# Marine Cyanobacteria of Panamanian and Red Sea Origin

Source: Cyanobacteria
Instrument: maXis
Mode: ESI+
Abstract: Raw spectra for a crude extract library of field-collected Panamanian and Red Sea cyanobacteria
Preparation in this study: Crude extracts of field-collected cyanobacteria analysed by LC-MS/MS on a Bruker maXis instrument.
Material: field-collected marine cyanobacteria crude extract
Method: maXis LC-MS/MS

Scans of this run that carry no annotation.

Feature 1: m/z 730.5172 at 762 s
161.097 7
187.077 11
189.090 16
205.085 8
207.102 26
215.068 12
217.086 17
233.081 20
235.098 20
236.098 7
251.092 18
261.074 25
279.086 100
280.090 12
297.099 29
298.097 11
353.159 11
409.218 6
449.214 10
505.277 8
539.359 13
561.337 39
562.343 13
596.422 6
617.402 10
618.391 20
619.400 6
621.362 19
651.484 7
666.524 9
673.466 45
674.465 26
727.514 9
728.001 7
728.520 14
730.523 74

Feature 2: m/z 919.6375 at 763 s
293.133 5
305.097 6
314.176 8
315.183 6
321.132 7
333.093 5
333.189 5
351.107 9
360.180 12
378.192 13
388.247 7
404.192 5
407.179 7
418.181 7
419.186 6
463.309 5
504.262 5
551.348 6
553.387 5
560.245 5
579.262 5
745.457 5
745.492 9
804.500 5
855.591 11
856.584 10
857.600 11
858.618 9
859.622 7
899.551 5
914.600 5
915.603 56
915.745 5
916.610 95
917.622 100
919.642 20

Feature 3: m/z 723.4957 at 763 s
161.104 4
182.082 7
200.091 7
211.060 8
228.086 8
235.094 8
237.216 4
243.096 5
244.138 6
246.095 5
246.148 4
251.095 5
279.089 7
290.135 4
311.256 5
312.221 5
322.212 6
330.156 5
353.162 6
390.249 7
452.341 6
469.274 18
470.278 6
495.293 21
496.292 5
512.350 7
554.412 5
592.409 7
616.384 4
651.481 4
666.531 21
667.530 5
667.543 5
719.510 4
721.488 6
723.501 100

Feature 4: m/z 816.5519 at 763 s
221.086 14
222.082 8
231.103 10
241.087 8
245.082 13
249.114 9
259.101 15
265.104 10
279.121 7
281.101 8
287.094 16
290.173 8
293.172 24
294.170 8
295.124 7
305.102 27
323.112 26
324.110 8
352.139 9
361.168 8
362.168 10
379.183 11
390.237 7
538.261 10
539.259 12
540.278 7
643.411 10
644.419 8
647.374 8
706.527 8
752.552 7
756.558 16
759.514 8
813.570 7
814.546 24
816.558 100

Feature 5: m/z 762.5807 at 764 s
117.089 13
139.112 6
159.117 7
184.119 8
229.130 7
234.155 7
236.151 7
263.129 10
297.162 8
306.132 10
318.192 11
334.131 6
336.218 7
362.188 8
382.223 11
383.223 9
406.206 8
418.257 12
436.278 8
467.271 11
492.322 8
494.347 28
500.397 6
538.334 15
539.352 6
628.861 8
650.460 22
651.460 9
652.454 8
758.589 13
758.644 16
759.516 13
759.571 17
760.043 7
760.551 12
762.588 100

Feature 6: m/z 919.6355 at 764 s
239.111 8
259.106 6
277.108 5
305.097 8
308.160 5
311.114 9
321.132 8
333.097 5
336.162 5
351.116 8
352.118 5
360.181 11
361.185 5
378.188 13
379.191 8
382.146 6
401.174 8
420.190 6
475.223 6
562.263 6
591.266 6
632.345 5
744.458 5
745.506 7
794.565 6
805.478 6
855.577 9
856.591 11
857.598 15
858.603 10
859.622 10
915.603 73
916.185 6
916.613 100
917.625 100
919.634 47

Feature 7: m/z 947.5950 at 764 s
146.116 15
166.044 8
181.048 8
200.172 8
309.160 6
331.128 9
365.120 6
377.128 8
463.281 8
535.275 7
550.257 10
564.252 6
579.248 8
581.227 8
581.274 8
582.313 9
591.249 7
594.273 9
597.245 12
639.281 9
669.280 9
671.295 8
672.315 7
677.807 8
775.476 8
871.577 9
887.589 12
901.543 10
943.527 8
943.627 7
944.538 10
944.637 25
945.561 16
945.644 36
945.725 10
947.606 100

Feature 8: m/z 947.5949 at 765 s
146.118 18
217.108 6
240.153 6
268.111 8
294.147 7
403.161 7
581.251 7
582.209 10
582.279 7
592.183 6
594.247 9
609.255 9
612.275 9
616.246 7
626.208 6
668.310 7
669.301 8
670.307 11
670.916 7
671.300 10
715.434 5
775.454 15
777.510 9
827.569 5
835.483 6
860.581 8
884.629 9
887.579 12
888.590 10
889.584 8
943.629 10
944.533 6
944.638 44
945.575 13
945.649 26
947.604 100

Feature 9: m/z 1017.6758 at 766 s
122.100 8
128.107 7
143.915 8
146.114 11
303.129 13
321.121 7
325.281 10
331.116 7
342.174 8
349.133 23
351.144 6
360.186 6
367.139 11
378.195 6
388.164 9
400.175 7
406.183 17
407.215 11
565.349 9
587.365 9
845.535 12
850.498 6
895.711 8
933.678 7
954.684 13
955.662 16
956.660 6
957.685 12
958.687 10
960.685 7
1012.698 9
1013.709 25
1014.712 74
1014.814 8
1015.722 53
1017.687 100

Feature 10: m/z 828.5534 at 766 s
231.098 3
260.164 5
270.147 2
294.169 3
295.121 9
300.164 5
306.169 5
316.154 3
328.156 5
334.166 14
335.169 4
346.163 4
350.154 2
352.179 3
374.158 17
375.161 5
400.243 4
467.261 3
546.296 3
546.335 3
636.432 3
656.409 10
657.419 3
658.426 6
659.426 7
712.476 3
716.442 3
718.452 5
719.451 3
768.545 10
769.539 5
770.554 14
771.552 4
772.557 3
773.512 5
828.558 100

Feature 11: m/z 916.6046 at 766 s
275.128 5
293.099 5
305.103 10
314.171 11
321.133 10
322.134 5
330.168 6
332.186 7
333.100 7
342.165 5
351.106 12
360.180 12
376.169 6
378.189 14
400.174 5
407.158 4
418.183 9
419.184 7
425.165 5
474.237 5
531.236 6
591.259 7
683.434 5
744.469 5
749.515 4
796.565 5
854.583 7
855.594 8
856.587 17
857.596 17
859.615 7
912.637 8
913.618 8
914.598 74
914.756 5
916.613 100

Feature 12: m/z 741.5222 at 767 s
116.070 10
118.089 7
133.104 9
177.161 11
188.056 7
219.214 8
228.176 8
249.087 6
265.263 6
279.161 6
295.080 6
311.260 42
312.262 10
322.100 8
380.319 21
381.317 19
388.207 8
439.387 9
458.382 6
474.304 11
475.385 6
494.316 9
501.414 6
547.465 17
551.532 7
565.491 12
569.445 7
619.279 15
655.500 29
656.498 20
737.492 6
737.608 13
738.616 12
739.509 6
739.613 12
741.529 100

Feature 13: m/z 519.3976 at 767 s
177.125 4
237.147 10
516.403 6
517.367 11
517.508 3
519.401 100

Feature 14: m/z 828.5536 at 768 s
122.096 7
231.103 3
249.110 3
277.108 4
282.148 4
284.161 4
288.159 7
295.120 8
300.157 3
302.175 3
306.174 4
328.156 5
330.168 5
332.147 5
334.165 15
335.164 4
352.174 4
374.159 11
375.161 4
392.171 4
400.243 3
445.261 3
546.313 3
656.419 7
657.408 5
658.425 5
716.433 7
718.448 5
719.472 4
768.539 12
769.541 6
770.556 9
771.559 3
773.516 5
825.584 5
828.560 100

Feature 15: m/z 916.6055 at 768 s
269.076 4
309.105 4
311.114 5
314.178 6
321.133 15
330.168 6
332.183 14
339.152 5
342.168 5
351.113 13
360.181 11
372.181 5
378.191 16
379.195 4
400.174 4
418.182 4
448.196 4
550.323 4
591.246 4
640.266 4
684.447 5
743.453 4
744.470 6
745.468 4
749.523 4
796.572 5
797.573 5
804.478 4
854.577 5
856.588 20
857.605 8
858.600 7
912.656 6
913.640 6
914.601 39
916.613 100

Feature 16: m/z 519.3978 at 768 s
235.201 5
237.144 20
298.354 7
383.667 7
472.400 7
482.256 5
517.369 18
519.401 100

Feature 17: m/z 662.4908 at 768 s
128.106 6
135.120 7
206.047 9
208.079 7
211.090 6
221.088 6
232.081 6
234.095 8
246.141 5
254.126 7
272.113 5
308.179 11
336.178 9
338.156 8
372.197 5
372.234 6
373.199 6
373.231 7
376.234 9
379.223 5
386.212 5
390.249 22
391.254 11
404.219 7
405.218 9
420.309 15
421.314 14
449.284 13
550.366 28
551.372 7
642.480 6
643.497 11
659.500 6
659.611 6
660.463 22
662.494 100

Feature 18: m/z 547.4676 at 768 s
129.072 34
180.102 64
183.113 26
205.160 43
268.131 23
276.267 34
298.346 41
544.467 24
545.259 37
545.371 100
545.557 26
547.466 62

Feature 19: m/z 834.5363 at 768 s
203.105 10
231.100 14
249.115 30
259.095 12
260.162 11
261.110 8
275.155 10
277.107 26
287.088 8
288.165 9
295.117 39
296.121 12
306.175 8
317.161 9
334.169 20
335.174 19
376.168 12
380.206 9
419.273 8
489.253 11
599.401 10
658.423 14
659.421 10
660.457 10
661.391 12
713.482 9
719.450 24
721.417 9
770.549 14
771.546 22
772.559 9
773.515 22
830.573 90
831.580 100
832.584 55
834.544 93

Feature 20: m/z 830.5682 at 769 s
122.097 3
231.100 3
249.110 11
260.167 3
277.108 8
288.159 9
295.117 25
302.173 5
304.155 5
306.168 7
316.155 5
328.152 8
332.151 3
334.162 24
335.165 3
337.126 3
352.174 6
374.161 12
477.314 3
575.351 5
601.364 3
656.412 6
658.428 8
661.398 3
716.432 5
717.436 3
718.442 5
719.455 4
768.537 13
769.539 11
770.552 19
771.556 7
772.558 4
773.520 4
828.557 71
830.572 100

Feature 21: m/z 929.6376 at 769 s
122.094 9
128.110 7
204.090 7
226.143 8
295.129 13
296.296 7
303.175 7
330.226 8
367.180 10
419.051 8
492.250 8
521.253 14
563.372 8
565.242 18
566.227 10
566.268 9
567.294 11
593.281 26
594.284 15
595.274 13
606.253 11
607.255 26
608.254 9
653.297 24
654.292 14
654.409 8
847.634 13
869.619 27
870.624 16
871.617 9
886.534 10
887.544 11
925.662 11
926.683 19
927.286 8
929.645 100

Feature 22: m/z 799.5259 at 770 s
130.162 7
146.111 7
152.149 7
183.073 7
239.235 6
243.088 11
274.165 8
307.677 7
313.276 9
475.391 7
497.305 17
501.319 5
543.289 12
544.285 5
545.301 5
552.444 6
629.288 7
647.450 11
795.520 7
797.546 5
797.612 7
797.673 5
799.532 100

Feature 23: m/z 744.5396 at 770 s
118.122 11
122.094 15
135.084 5
152.051 7
207.098 6
223.093 7
251.091 6
252.169 5
263.164 5
288.152 5
311.256 12
348.153 5
376.262 6
380.312 6
381.321 6
460.265 9
460.396 6
495.287 13
518.274 8
521.277 5
547.470 7
551.415 6
630.404 9
631.407 6
632.411 10
633.411 8
655.484 6
656.495 10
684.526 5
693.348 5
709.380 56
710.386 5
740.584 5
741.526 26
742.520 76
744.536 100

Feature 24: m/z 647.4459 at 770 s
139.072 1
149.095 1
161.055 1
167.068 1
190.119 1
193.052 1
195.064 1
211.060 1
213.076 2
217.125 1
245.112 1
286.146 1
304.154 1
305.163 1
335.219 1
347.177 1
372.232 1
390.246 1
391.254 1
405.184 1
420.220 1
423.197 7
424.207 1
425.210 1
455.343 1
461.249 1
477.316 1
479.263 2
535.325 21
536.325 7
537.332 3
538.332 1
591.384 1
592.382 1
645.555 1
647.449 100

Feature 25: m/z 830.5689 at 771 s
122.095 2
243.139 3
249.113 5
260.163 3
277.106 6
288.159 7
295.119 15
296.121 3
306.169 5
316.153 6
328.149 3
330.166 2
332.153 3
334.164 11
335.166 5
352.177 5
353.177 3
374.158 5
486.276 2
575.345 3
598.405 3
656.409 4
658.427 6
659.435 4
710.521 3
711.531 2
718.447 3
719.454 6
768.533 6
769.535 6
770.553 10
771.558 5
772.568 2
773.514 3
828.557 41
830.570 100

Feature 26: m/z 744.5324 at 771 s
118.120 6
122.098 11
123.097 5
205.087 13
207.129 5
233.083 8
234.150 5
244.134 4
251.092 30
251.124 4
252.090 5
269.102 5
270.149 5
308.141 6
309.142 5
352.172 5
380.311 11
403.211 6
460.262 5
463.230 7
491.354 4
495.290 6
520.294 9
547.468 5
572.386 5
575.350 7
630.395 11
632.410 19
633.413 9
635.369 6
635.420 4
687.477 7
709.379 41
741.525 10
742.522 50
744.534 100

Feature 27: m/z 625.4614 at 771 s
135.081 15
161.060 24
163.074 39
167.070 15
178.068 24
179.069 11
181.051 59
181.080 13
182.055 11
189.054 12
191.070 19
192.073 11
195.063 11
207.064 82
209.082 27
210.082 14
213.075 51
225.077 10
229.071 12
235.063 34
236.065 10
253.071 72
254.074 15
309.135 100
310.137 11
325.197 10
327.142 47
343.189 10
356.199 14
372.235 12
374.213 74
375.216 16
383.205 42
384.204 19
455.329 20
623.591 14

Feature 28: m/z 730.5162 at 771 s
105.067 8
121.095 7
161.095 8
205.088 10
215.068 9
233.076 13
235.101 7
236.148 8
237.073 14
238.160 7
239.092 16
248.129 8
251.085 8
261.075 20
266.133 9
276.126 8
279.085 39
279.160 10
285.249 9
294.134 32
311.258 11
312.145 9
353.162 10
391.281 58
392.281 21
417.289 11
474.324 8
474.379 24
477.317 26
561.337 16
673.454 13
726.496 8
727.508 32
728.007 30
729.004 10
730.520 100

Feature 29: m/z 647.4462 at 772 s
139.075 1
165.055 1
167.071 2
185.082 1
195.066 2
211.061 1
213.076 5
214.077 1
294.129 1
304.154 1
335.218 1
347.177 1
349.123 1
365.193 1
367.138 1
390.245 5
391.247 2
407.204 1
423.200 6
424.202 2
425.212 2
461.251 3
462.253 1
477.313 1
479.261 2
480.253 1
535.323 29
536.327 10
537.336 7
538.343 2
589.441 1
591.387 2
592.388 1
644.487 1
645.484 1
647.450 100

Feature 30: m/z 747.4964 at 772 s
177.089 2
205.086 7
223.096 4
233.080 6
251.092 30
252.096 4
269.101 7
317.172 2
463.225 4
575.355 8
576.360 4
635.378 5
636.377 3
653.313 2
687.479 7
688.486 4
693.343 4
709.381 100
710.383 40
711.377 32
712.383 3
743.527 3
744.535 13
745.537 12
747.501 71
